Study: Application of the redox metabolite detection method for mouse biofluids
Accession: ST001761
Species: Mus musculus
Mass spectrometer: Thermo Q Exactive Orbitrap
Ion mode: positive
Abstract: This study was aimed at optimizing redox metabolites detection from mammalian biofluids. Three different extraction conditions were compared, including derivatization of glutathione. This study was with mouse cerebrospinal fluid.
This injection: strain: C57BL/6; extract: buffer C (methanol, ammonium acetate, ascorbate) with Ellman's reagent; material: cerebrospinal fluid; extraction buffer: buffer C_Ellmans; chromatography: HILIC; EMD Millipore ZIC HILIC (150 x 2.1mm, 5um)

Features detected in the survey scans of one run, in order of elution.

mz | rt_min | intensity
165.046 | 2.30 | 7.6e4
246.065 | 2.30 | 6.6e4
190.050 | 2.30 | 4.9e4
208.070 | 2.30 | 4.9e4
214.091 | 2.30 | 4.6e4
236.083 | 2.30 | 4.3e4
215.183 | 2.30 | 4.0e4
371.227 | 2.32 | 7.7e4
478.300 | 2.32 | 7.3e4
122.096 | 2.32 | 7.2e4
518.004 | 2.32 | 7.1e4
165.028 | 2.32 | 6.2e4
231.122 | 2.32 | 6.0e4
556.440 | 2.32 | 5.1e4
284.330 | 2.32 | 4.8e4
280.104 | 2.32 | 3.2e4
253.100 | 2.35 | 1.2e5
291.252 | 2.35 | 4.7e4
214.252 | 2.35 | 3.1e4
275.232 | 2.37 | 1.1e5
156.138 | 2.37 | 9.1e4
115.075 | 2.37 | 4.0e4
252.123 | 2.37 | 3.7e4
218.128 | 2.40 | 1.1e5
241.133 | 2.40 | 9.8e4
158.117 | 2.40 | 8.4e4
462.291 | 2.40 | 7.9e4
243.097 | 2.40 | 7.3e4
117.102 | 2.40 | 6.9e4
265.165 | 2.40 | 6.1e4
230.139 | 2.40 | 5.2e4
378.357 | 2.40 | 4.5e4
577.413 | 2.40 | 4.4e4
324.143 | 2.40 | 3.9e4
172.181 | 2.40 | 3.1e4
444.308 | 2.40 | 3.0e4
563.053 | 2.42 | 9.4e4
418.264 | 2.42 | 8.8e4
315.263 | 2.42 | 7.5e4
461.025 | 2.42 | 6.0e4
313.966 | 2.42 | 5.7e4
446.259 | 2.45 | 1.2e5
561.958 | 2.45 | 8.5e4
327.064 | 2.45 | 8.3e4
245.953 | 2.45 | 6.8e4
181.079 | 2.45 | 5.6e4
155.118 | 2.45 | 4.7e4
143.107 | 2.45 | 4.3e4
109.101 | 2.45 | 3.6e4
337.248 | 2.45 | 3.5e4
242.084 | 2.47 | 6.7e4
215.978 | 2.47 | 5.6e4
568.991 | 2.47 | 5.2e4
437.046 | 2.47 | 4.9e4
102.055 | 2.47 | 4.1e4
308.206 | 2.47 | 4.1e4
761.991 | 2.47 | 3.9e4
123.117 | 2.47 | 3.8e4
240.142 | 2.47 | 3.7e4
226.099 | 2.50 | 1.1e5
310.256 | 2.50 | 2.5e4
209.072 | 2.52 | 1.2e5
244.091 | 2.52 | 8.2e4
241.076 | 2.52 | 6.3e4
295.237 | 2.55 | 9.1e4
153.028 | 2.55 | 5.5e4
236.083 | 2.55 | 3.7e4
142.078 | 2.55 | 3.7e4
240.065 | 2.57 | 1.2e5
177.112 | 2.57 | 8.7e4
431.036 | 2.57 | 5.7e4
428.962 | 2.57 | 4.8e4
117.070 | 2.57 | 4.4e4
138.994 | 2.57 | 4.3e4
214.253 | 2.57 | 4.1e4
174.992 | 2.57 | 3.8e4
242.062 | 2.57 | 3.5e4
143.039 | 2.57 | 3.3e4
211.070 | 2.57 | 3.1e4
358.207 | 2.60 | 5.8e4
443.932 | 2.60 | 4.5e4
184.133 | 2.60 | 3.6e4
226.159 | 2.60 | 3.3e4
174.112 | 2.60 | 3.2e4
446.991 | 2.60 | 2.8e4
222.109 | 2.62 | 5.7e4
203.143 | 2.62 | 3.1e4
74.098 | 2.65 | 1.0e5
328.225 | 2.65 | 6.0e4
221.101 | 2.65 | 5.6e4
169.133 | 2.65 | 4.0e4
673.929 | 2.67 | 7.2e4
167.081 | 2.67 | 5.4e4
139.086 | 2.67 | 5.1e4
657.584 | 2.67 | 3.2e4
346.310 | 2.67 | 2.8e4
208.154 | 2.70 | 7.9e4
172.097 | 2.70 | 5.7e4
251.046 | 2.70 | 3.9e4
821.740 | 2.70 | 3.8e4
